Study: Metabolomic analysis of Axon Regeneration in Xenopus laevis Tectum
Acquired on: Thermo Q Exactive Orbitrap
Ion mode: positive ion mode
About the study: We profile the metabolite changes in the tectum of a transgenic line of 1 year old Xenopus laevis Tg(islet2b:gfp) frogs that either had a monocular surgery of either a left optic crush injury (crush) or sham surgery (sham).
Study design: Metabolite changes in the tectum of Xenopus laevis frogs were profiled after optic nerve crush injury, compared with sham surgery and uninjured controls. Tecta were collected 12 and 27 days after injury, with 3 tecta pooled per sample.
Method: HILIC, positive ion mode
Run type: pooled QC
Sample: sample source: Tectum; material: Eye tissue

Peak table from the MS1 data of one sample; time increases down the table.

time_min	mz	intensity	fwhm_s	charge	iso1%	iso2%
0.28	101.1074	5.8e4	11	-	-	-
0.28	675.3244	5.6e4	5	1	39	44
0.28	114.1276	5.5e4	9	-	-	-
0.28	97.0761	5.5e4	3	-	-	-
0.28	537.3377	5.5e4	12	1	28	-
0.28	106.0650	4.9e4	5	-	-	-
0.28	104.9922	4.6e4	3	-	-	-
0.28	497.2338	4.5e4	9	1	24	-
0.28	685.3896	4.4e4	8	1	38	-
0.28	106.1111	4.4e4	6	-	-	-
0.28	509.2855	4.4e4	12	1	27	-
0.28	108.0807	4.2e4	4	-	-	-
0.28	285.3271	3.9e4	13	1	25	-
0.28	291.2150	3.8e4	4	-	-	-
0.28	541.2597	3.5e4	7	-	-	-
0.28	615.3247	3.3e4	12	-	-	-
0.33	324.1499	1.7e5	3	1	22	-
0.33	284.2057	1.3e5	12	1	14	-
0.33	328.2317	1.2e5	12	-	-	-
0.33	240.1797	9.6e4	3	-	-	-
0.33	284.3218	5.6e4	3	-	-	-
0.33	336.2730	4.7e4	3	-	-	-
0.33	296.2421	4.4e4	3	-	-	-
0.33	256.2625	4.4e4	12	-	-	-
0.40	69.0453	4.6e4	3	-	-	-
0.41	263.0878	3.2e5	4	1	16	-
0.41	233.2003	2.8e5	4	1	15	-
0.41	139.1225	2.6e5	4	1	8	-
0.41	282.3144	2.6e5	4	1	18	14
0.41	300.3248	2.5e5	5	1	19	-
0.41	360.3607	2.5e5	8	1	25	-
0.41	344.2264	2.5e5	8	1	16	-
0.41	217.1038	2.4e5	4	1	8	-
0.41	353.1438	2.3e5	4	1	27	-
0.41	125.1070	2.3e5	4	1	6	-
0.41	305.1557	2.3e5	4	1	13	-
0.41	300.2004	2.3e5	8	-	-	-
0.41	203.1746	2.2e5	4	1	9	-
0.41	273.1661	2.2e5	4	1	12	-
0.41	388.2523	2.1e5	8	1	16	-
0.41	261.1298	2.0e5	4	1	11	-
0.41	318.2908	1.9e5	8	1	18	30
0.41	324.1499	1.7e5	3	1	20	-
0.41	215.1246	1.6e5	4	1	9	-
0.41	118.0861	1.6e5	4	-	-	-
0.41	132.1015	1.5e5	4	-	-	-
0.41	196.2052	1.4e5	8	1	15	-
0.41	349.1817	1.3e5	4	1	14	-
0.41	328.2316	1.3e5	4	1	16	-
0.41	144.9816	1.2e5	4	-	-	-
0.41	240.1796	1.1e5	4	-	-	-
0.41	346.3089	1.1e5	5	1	24	-
0.41	277.1129	1.1e5	4	1	18	-
0.41	228.2677	1.1e5	5	1	15	-
0.41	155.1439	1.0e5	4	-	-	-
0.41	130.1586	1.0e5	8	-	-	-
0.41	313.1971	9.8e4	4	1	13	-
0.41	141.1381	8.8e4	4	-	-	-
0.41	393.2077	8.7e4	4	-	-	-
0.41	126.1274	8.5e4	3	-	-	-
0.41	119.1177	8.2e4	4	-	-	-
0.41	337.1449	8.0e4	4	1	18	-
0.41	208.1172	7.9e4	4	-	-	-
0.41	326.3766	7.9e4	8	1	21	-
0.41	365.1556	7.2e4	4	-	-	-
0.41	153.1381	7.2e4	4	-	-	-
0.41	195.1220	7.2e4	4	-	-	-
0.41	318.2778	7.1e4	4	1	31	-
0.41	372.2576	7.1e4	4	-	-	-
0.41	597.3374	6.9e4	5	1	36	-
0.41	242.2832	6.8e4	4	-	-	-
0.41	321.1296	6.4e4	4	1	21	-
0.41	493.3114	6.3e4	4	-	-	-
0.41	409.1816	6.3e4	4	1	21	-
0.41	631.2984	6.2e4	4	1	28	36
0.41	212.1485	5.5e4	4	-	-	-
0.41	296.2420	5.4e4	4	-	-	-
0.41	336.2729	5.2e4	4	-	-	-
0.41	251.1842	5.2e4	4	-	-	-
0.41	453.2076	5.2e4	5	-	-	-
0.41	270.2780	5.1e4	4	-	-	-
0.41	472.3612	5.1e4	8	-	-	-
0.41	146.9798	5.1e4	4	-	-	-
0.41	173.0779	5.1e4	4	-	-	-
0.41	296.2934	5.0e4	4	-	-	-
0.41	233.0777	4.9e4	4	-	-	-
0.41	239.1478	4.9e4	8	-	-	-
0.41	331.2076	4.8e4	4	-	-	-
0.41	527.2724	4.8e4	4	1	31	32
0.41	537.3375	4.5e4	5	1	38	-
0.41	277.1038	4.4e4	4	-	-	-
0.41	368.4234	4.2e4	8	1	26	-
0.41	506.3222	4.1e4	8	-	-	-
0.41	312.2883	4.1e4	4	-	-	-
0.41	516.3873	4.0e4	4	-	-	-
0.41	255.1556	3.9e4	4	-	-	-
0.41	348.3245	3.9e4	8	1	20	-
0.41	449.2853	3.8e4	4	1	24	-
0.41	129.1383	3.8e4	4	-	-	-
0.41	91.0543	3.7e4	5	-	-	-
0.41	366.2905	3.7e4	8	-	-	-
0.41	150.1272	3.7e4	4	-	-	-
0.41	250.2004	3.7e4	4	-	-	-
0.41	314.3039	3.7e4	8	-	-	-
0.41	160.1326	3.6e4	4	-	-	-
0.41	340.3195	3.6e4	4	1	23	-
0.41	313.3198	3.6e4	8	-	-	-
0.41	127.1227	3.6e4	4	-	-	-
0.41	571.2985	3.4e4	5	-	-	-
0.41	371.0906	3.4e4	8	1	24	-
0.41	158.1534	3.4e4	5	-	-	-
0.41	483.2463	3.3e4	5	-	-	-
0.41	523.3204	3.3e4	8	-	-	-
0.41	550.3482	3.2e4	4	-	-	-
0.41	338.2593	3.2e4	8	-	-	-
0.43	102.1278	3.1e5	4	1	6	18
0.43	118.1224	3.0e5	4	-	-	-
0.43	103.0947	2.5e5	4	-	-	-
0.43	104.1087	1.9e5	4	-	-	-
0.43	95.0605	1.7e5	4	-	-	-
0.43	104.1085	1.5e5	4	-	-	-
0.43	123.0788	1.5e5	4	-	-	-
0.43	116.1068	1.3e5	3	-	-	-
0.43	342.3352	1.0e5	5	1	24	-
0.43	90.9768	7.9e4	3	-	-	-
0.43	94.0653	6.7e4	5	-	-	-
0.43	553.3113	6.3e4	5	1	32	-
0.43	587.2722	5.8e4	5	1	29	36
0.43	641.3633	5.1e4	4	1	35	-
0.43	675.3244	4.9e4	4	-	-	-
0.43	108.0807	4.9e4	4	-	-	-
0.43	106.0650	4.8e4	4	-	-	-
0.43	685.3894	4.3e4	4	-	-	-
0.43	291.2150	4.3e4	4	-	-	-
0.43	104.1041	4.2e4	3	-	-	-
0.43	543.2462	4.1e4	5	-	-	-
0.43	497.2336	4.1e4	5	-	-	-
0.43	719.3504	3.9e4	4	-	-	-
0.43	509.2854	3.9e4	5	-	-	-
0.43	90.0915	3.6e4	5	-	-	-
0.49	87.1000	3.7e5	2	-	-	-
0.49	95.0605	1.2e5	3	-	-	-
0.49	100.1121	1.1e5	3	-	-	-
0.49	123.0788	9.7e4	3	-	-	-
0.49	111.0915	8.9e4	3	-	-	-
0.49	116.1068	8.8e4	3	-	-	-
0.49	81.0450	7.6e4	3	-	-	-
0.49	90.9768	7.3e4	3	-	-	-
0.49	101.1074	7.2e4	8	-	-	-
0.49	89.1156	6.2e4	2	-	-	-
0.49	105.1039	6.2e4	2	-	-	-
0.49	284.3215	6.1e4	8	-	-	-
0.49	94.0652	5.4e4	3	-	-	-
0.49	97.0761	4.9e4	3	-	-	-
0.49	69.0452	4.8e4	4	-	-	-
0.49	284.3233	4.6e4	8	-	-	-
0.49	114.1276	4.6e4	8	-	-	-
0.49	108.0806	4.2e4	3	-	-	-
0.49	675.3241	4.1e4	3	1	38	-
0.49	685.3893	3.8e4	3	-	-	-
0.49	106.0650	3.2e4	3	-	-	-
0.50	104.9921	4.4e4	2	-	-	-
0.52	86.0966	3.2e5	2	-	-	-
0.56	125.1070	4.1e5	4	1	6	-
0.56	217.1037	4.0e5	4	1	8	-
0.56	305.1556	3.9e5	4	1	13	-
0.56	273.1660	3.8e5	4	1	11	-
0.56	261.1297	3.4e5	4	1	10	-
0.56	203.1746	3.3e5	4	1	11	-
0.56	300.2003	2.9e5	8	-	-	-
0.56	132.1014	2.8e5	4	-	-	-
0.56	349.1817	2.3e5	4	-	-	-
0.56	116.1068	2.1e5	4	-	-	-
0.56	155.1439	2.0e5	4	-	-	-
0.56	215.1245	1.9e5	4	-	-	-
0.56	144.9816	1.7e5	4	-	-	-
0.56	365.1555	1.6e5	4	1	13	-
0.56	126.1274	1.6e5	4	-	-	-
0.56	130.1586	1.5e5	4	-	-	-
0.56	337.1447	1.5e5	4	1	22	-
0.56	111.0916	1.4e5	4	-	-	-
0.56	153.1380	1.4e5	4	-	-	-
0.56	313.1970	1.4e5	4	1	15	-
0.56	119.1177	1.3e5	4	-	-	-
0.56	409.1814	1.3e5	4	-	-	-
0.56	321.1295	1.1e5	4	-	-	-
0.56	493.3112	1.1e5	4	-	-	-
0.56	453.2074	1.0e5	4	1	19	-
0.56	195.1219	1.0e5	4	-	-	-
0.56	251.1842	9.7e4	4	-	-	-
0.56	283.3178	9.0e4	4	-	-	-
0.56	331.2075	8.9e4	4	1	15	-
0.56	296.2933	8.4e4	4	-	-	-
0.56	129.1382	8.4e4	4	-	-	-
0.56	239.1478	7.9e4	4	-	-	-
0.56	277.1037	6.9e4	4	-	-	-
0.56	146.9798	6.9e4	4	-	-	-
0.56	368.4233	6.7e4	17	-	-	-
0.56	114.1275	6.6e4	16	-	-	-
0.56	160.1325	6.6e4	4	-	-	-
0.56	233.0775	6.4e4	4	-	-	-
0.56	150.1271	6.4e4	4	-	-	-
0.56	158.1533	6.3e4	4	-	-	-
0.56	255.1555	6.3e4	5	-	-	-
0.56	719.3500	6.1e4	4	-	-	-
0.56	122.0961	5.2e4	4	-	-	-
0.56	173.0778	5.0e4	5	-	-	-
0.56	291.2149	4.9e4	7	-	-	-
0.56	155.1536	4.7e4	4	-	-	-
0.56	312.3610	4.5e4	4	-	-	-
0.56	183.1615	4.2e4	10	-	-	-
0.56	172.1688	4.1e4	4	-	-	-
0.56	120.0805	3.8e4	7	-	-	-
0.56	121.9741	3.5e4	4	-	-	-
0.56	200.2001	3.2e4	4	-	-	-
0.61	102.1278	2.3e5	5	1	6	-
0.61	103.0947	1.9e5	3	-	-	-
0.61	95.0605	1.5e5	3	-	-	-
0.61	123.0788	1.1e5	3	-	-	-
0.61	284.3229	9.6e4	13	-	-	-
0.61	81.0450	8.3e4	5	-	-	-
0.61	105.1040	6.0e4	3	-	-	-
0.61	97.0761	5.6e4	3	-	-	-
0.61	94.0652	5.5e4	3	-	-	-
0.61	101.1074	5.4e4	3	-	-	-
0.62	353.1436	2.2e5	3	-	-	-
0.62	284.3374	6.1e4	5	-	-	-
0.62	69.0452	5.3e4	8	-	-	-
0.62	285.3269	3.4e4	17	-	-	-
0.66	388.2522	3.1e5	15	1	16	-
0.66	532.3821	2.6e5	7	1	30	6
0.66	576.4080	2.6e5	12	1	33	5
0.66	566.3430	2.5e5	7	1	28	27
0.66	83.0607	2.3e5	8	-	-	-
0.66	610.3689	2.3e5	12	1	33	27
0.66	432.2784	2.3e5	16	1	19	-
0.66	620.4342	2.2e5	7	1	35	8
0.66	654.3949	1.8e5	12	1	33	34
0.66	488.3559	1.7e5	12	1	27	-
0.66	196.2052	1.7e5	6	1	13	-
0.66	522.3170	1.6e5	7	1	26	27
0.66	328.2314	1.6e5	7	1	11	-
0.66	372.2575	1.5e5	5	1	15	-
0.66	664.4601	1.3e5	7	-	-	-
0.66	698.4210	1.2e5	14	1	41	29
0.66	308.2417	1.1e5	5	1	15	-
0.66	416.2835	9.7e4	4	-	-	-
0.66	742.4470	5.7e4	19	-	-	-
0.66	516.3872	5.5e4	6	1	35	-
0.66	460.3095	5.4e4	5	-	-	-
0.66	506.3221	5.3e4	6	1	34	35
0.66	550.3480	5.0e4	6	-	-	-
0.66	560.4132	4.8e4	6	1	33	-
0.66	594.3741	4.4e4	5	-	-	-
0.66	786.4730	3.9e4	15	-	-	-
0.66	604.4394	3.3e4	4	-	-	-
0.67	233.2002	3.3e5	16	1	15	-
0.67	344.2263	3.2e5	12	1	15	-
0.67	318.2907	2.6e5	13	1	18	-
0.67	324.1497	2.1e5	6	1	22	-
0.67	118.0860	1.7e5	10	-	-	-
0.67	215.1245	1.6e5	3	-	-	-
0.67	284.2055	1.5e5	7	1	11	-
0.67	182.1896	1.3e5	14	1	14	-
0.67	240.1795	9.9e4	7	-	-	-
0.67	444.3298	8.6e4	12	-	-	-
0.67	264.0910	7.2e4	16	-	-	-
0.67	478.2908	6.7e4	13	1	28	37
0.67	336.2728	5.4e4	7	-	-	-
0.67	472.3611	5.2e4	11	1	34	-
0.67	233.0776	4.9e4	3	-	-	-
0.67	173.0777	4.5e4	3	-	-	-
0.67	296.2419	4.5e4	7	1	21	-
0.67	338.2592	4.4e4	16	-	-	-
0.67	222.1690	3.3e4	6	-	-	-
0.67	148.0962	3.2e4	6	-	-	-
0.70	95.0605	1.0e5	3	-	-	-
0.73	270.3142	5.1e4	16	-	-	-
0.73	121.9741	4.2e4	7	-	-	-
0.74	263.0877	3.8e5	16	-	-	-
0.74	217.1037	2.6e5	7	-	-	-
0.74	104.1058	2.1e5	5	-	-	-
0.74	280.0954	1.6e5	5	1	13	-
0.74	256.1743	1.5e5	12	-	-	-
0.74	337.1448	9.4e4	14	1	18	-
0.74	242.2831	9.0e4	16	1	17	-
0.74	195.1219	8.4e4	6	-	-	-
0.74	320.2878	7.6e4	16	1	21	-
0.74	251.1842	7.1e4	6	-	-	-
0.74	256.2623	6.0e4	16	-	-	-
0.74	212.1483	5.9e4	9	-	-	-
0.74	313.3198	5.5e4	16	1	23	-
0.74	366.2905	5.0e4	16	-	-	-
0.74	285.3293	4.0e4	9	-	-	-
0.74	736.5393	3.7e4	5	1	41	-
0.74	195.1484	3.2e4	9	-	-	-
0.76	449.3466	6.7e4	9	1	30	-
0.76	708.5080	5.8e4	9	1	55	-
0.76	285.2889	4.6e4	14	-	-	-
0.76	387.0854	3.8e4	9	-	-	-
0.78	360.3607	3.4e5	16	1	23	-
0.78	103.0947	2.3e5	3	-	-	-
0.78	95.0604	2.0e5	3	-	-	-
0.78	342.3349	1.9e5	5	1	22	-
0.78	346.3087	1.8e5	10	1	23	-
0.78	277.1128	1.6e5	16	1	18	-
0.78	318.2777	1.2e5	9	1	21	-
0.78	100.1121	1.2e5	5	-	-	-
0.78	126.1273	1.2e5	6	-	-	-
0.78	326.3766	1.1e5	16	1	24	-
0.78	123.0787	1.1e5	5	-	-	-
0.78	90.9768	1.0e5	5	-	-	-
0.78	453.2074	9.7e4	9	1	23	-
0.78	597.3370	9.5e4	6	1	31	-
0.78	270.2779	9.1e4	9	-	-	-
0.78	314.3038	8.9e4	9	-	-	-
0.78	296.2933	8.9e4	6	1	22	-
0.78	104.1091	8.8e4	5	-	-	-
0.78	312.2882	8.6e4	9	1	20	-
0.78	553.3111	8.2e4	9	1	31	-
0.78	340.3193	8.0e4	5	-	-	-
0.78	641.3630	8.0e4	6	1	38	-
0.78	348.3245	7.0e4	9	1	26	-
0.78	129.1382	6.5e4	5	-	-	-
0.78	89.1156	6.4e4	10	-	-	-
0.78	675.3238	6.4e4	5	1	35	33
0.78	239.1478	6.1e4	6	-	-	-
0.78	127.1226	5.9e4	6	-	-	-
0.78	279.0830	5.7e4	16	-	-	-
0.78	509.2852	5.5e4	10	1	29	-
0.78	368.3504	5.5e4	5	-	-	-
0.78	94.0652	5.4e4	6	-	-	-
0.78	497.2334	5.4e4	9	-	-	-
0.78	91.0543	5.4e4	7	-	-	-
0.78	320.2933	5.3e4	9	1	29	-
0.78	543.2459	5.3e4	7	1	29	34
0.78	108.0806	5.0e4	4	-	-	-
0.78	330.3138	5.0e4	5	-	-	-
0.78	685.3891	4.9e4	6	1	47	-
0.78	719.3498	4.7e4	6	1	41	39
0.78	371.0905	4.6e4	16	-	-	-
0.78	541.2594	4.5e4	6	-	-	-
0.78	104.0786	4.3e4	10	-	-	-
0.78	374.3399	3.8e4	16	-	-	-
0.78	254.2830	3.6e4	6	-	-	-
0.78	763.3758	3.4e4	6	-	-	-
0.78	272.2934	3.4e4	6	-	-	-
0.79	118.1224	3.7e5	6	1	7	-
0.79	132.1014	2.7e5	5	-	-	-
0.79	144.9815	2.7e5	6	-	-	-
0.79	261.1297	2.2e5	10	-	-	-
0.79	155.1438	2.0e5	6	-	-	-
0.79	116.1068	1.8e5	5	-	-	-
0.79	228.2676	1.8e5	13	1	16	-
0.79	141.1380	1.7e5	6	-	-	-
0.79	365.1554	1.5e5	6	-	-	-
0.79	119.1176	1.5e5	6	-	-	-
0.79	147.1202	1.4e5	6	-	-	-
0.79	409.1815	1.3e5	9	1	16	-
0.79	321.1295	1.2e5	9	-	-	-
0.79	153.1380	1.1e5	6	-	-	-
0.79	146.9797	1.1e5	6	-	-	-
0.79	631.2979	9.4e4	6	1	28	29
0.79	160.1325	9.3e4	6	-	-	-
0.79	587.2720	8.1e4	10	1	28	35
0.79	277.1037	7.7e4	9	-	-	-
0.79	188.1636	6.8e4	5	-	-	-
0.79	193.1804	6.1e4	6	-	-	-
0.79	150.1271	6.1e4	6	-	-	-
0.79	122.0961	5.5e4	5	-	-	-
0.79	376.2572	5.5e4	6	1	20	-
0.79	483.2462	5.4e4	9	1	23	29
0.79	174.1482	5.2e4	9	-	-	-
0.79	202.1793	5.2e4	9	-	-	-
0.79	80.9481	4.7e4	7	-	-	-
0.79	172.1688	4.6e4	6	-	-	-
0.79	302.2829	4.2e4	9	-	-	-
0.79	186.1844	4.1e4	12	-	-	-
0.79	136.1115	4.1e4	9	-	-	-
0.79	205.0758	3.9e4	6	-	-	-
0.79	148.1326	3.9e4	8	-	-	-
0.79	271.2732	3.9e4	10	-	-	-
0.79	258.2779	3.7e4	9	-	-	-
0.79	228.2313	3.6e4	14	-	-	-
0.79	169.1692	3.6e4	7	-	-	-
0.79	299.3047	3.5e4	10	-	-	-
0.79	172.1324	3.4e4	6	-	-	-
0.79	120.0805	3.3e4	12	-	-	-
0.79	200.2000	3.2e4	6	-	-	-
0.82	79.9901	1.4e5	4	-	-	-
0.82	659.5809	4.8e4	15	-	-	-
0.83	393.2842	3.9e5	7	1	22	-
0.83	421.3154	3.6e5	9	1	23	-
0.83	460.2674	2.6e5	7	1	27	-
0.83	432.2364	2.1e5	8	1	26	-
0.83	299.1200	1.8e5	9	1	17	-
0.83	398.2397	1.1e5	5	-	-	-
0.83	284.3386	8.7e4	9	-	-	-
0.83	208.1171	8.6e4	10	-	-	-
0.83	493.3113	8.5e4	10	1	30	-
